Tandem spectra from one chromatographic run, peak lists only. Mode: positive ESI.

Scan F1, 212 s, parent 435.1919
435.189 100
433.253 28
433.223 29
417.265 17
417.177 22
402.133 13
388.246 13
350.699 18
334.215 13
316.051 15
231.126 16
209.116 13
185.053 13
147.116 14
146.906 13
126.102 16
121.042 21
107.050 70

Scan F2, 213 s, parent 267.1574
267.155 100
251.187 14
249.146 42
249.112 14
223.093 20
215.166 27
208.037 18
191.102 17
185.112 18
177.086 14
167.110 17
127.872 18
124.084 15
122.098 20
121.105 17
114.104 14
109.024 19
95.042 18

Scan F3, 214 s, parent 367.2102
367.208 100
365.244 24
365.193 55
365.133 22
345.126 27
322.173 18
297.142 19
284.123 19
249.149 35
222.160 18
211.102 22
206.088 20
203.112 17
199.062 21
195.123 17
163.075 18
115.076 18
89.062 21

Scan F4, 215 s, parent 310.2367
310.237 100
292.224 28
291.257 19
291.156 44
283.148 19
274.245 24
249.146 23
234.112 27
225.126 19
216.120 20
188.083 35
177.070 21
172.139 19
155.111 21
143.112 20
137.074 21
136.068 18
127.119 20

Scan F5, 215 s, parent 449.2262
447.298 66
447.245 100
413.219 82
405.178 66
361.654 66
359.230 80
343.176 64
340.999 70
337.167 64
251.067 66
239.081 68
235.095 73
232.118 64
220.143 73
192.130 64
185.131 73
176.105 64
137.092 93

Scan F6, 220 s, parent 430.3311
430.331 100
415.185 12
411.165 13
400.219 13
397.177 13
377.228 13
307.179 14
305.122 12
293.212 15
286.067 12
271.068 12
266.143 12
183.099 12
165.126 12
155.103 19
133.051 14
111.082 12
109.108 17

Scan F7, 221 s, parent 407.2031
407.206 100
405.182 22
390.238 27
373.212 21
367.155 21
295.148 23
252.127 21
251.126 68
250.112 21
248.125 23
228.088 22
181.030 25
177.093 21
176.078 21
175.075 21
125.097 24
115.072 23
99.046 21

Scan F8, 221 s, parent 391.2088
391.208 100
389.245 30
389.190 27
374.206 21
373.232 22
367.170 18
330.248 19
279.157 17
277.135 20
237.133 18
227.135 17
210.125 20
173.068 20
139.112 18
131.108 22
125.097 17
111.082 24
95.092 19

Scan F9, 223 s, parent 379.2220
379.221 100
377.198 23
361.212 23
335.217 24
290.184 23
277.167 23
276.161 67
275.806 26
246.056 23
243.178 24
232.166 25
217.147 28
203.123 24
169.101 24
166.126 23
133.086 47
126.099 23
126.066 23

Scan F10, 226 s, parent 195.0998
179.104 88
177.130 100
177.081 79
176.972 79
167.030 91
156.059 97
151.092 45
135.083 100
123.074 33
105.070 100

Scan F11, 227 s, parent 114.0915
114.091 100
96.068 9

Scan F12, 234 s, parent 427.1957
425.221 100
411.185 59
375.744 75
331.168 57
311.148 55
279.171 55
273.062 64
267.154 68
265.143 92
264.087 59
228.157 60
225.120 70
209.076 55
189.123 74
181.076 57
123.114 57
99.042 53
83.084 55

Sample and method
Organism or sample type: Homo sapiens
Mass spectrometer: maXis
Method: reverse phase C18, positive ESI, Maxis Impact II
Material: skin swab, lower back
Time: Week 10
Clinical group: healthy
Dataset: Lululemon clothes study
MassIVE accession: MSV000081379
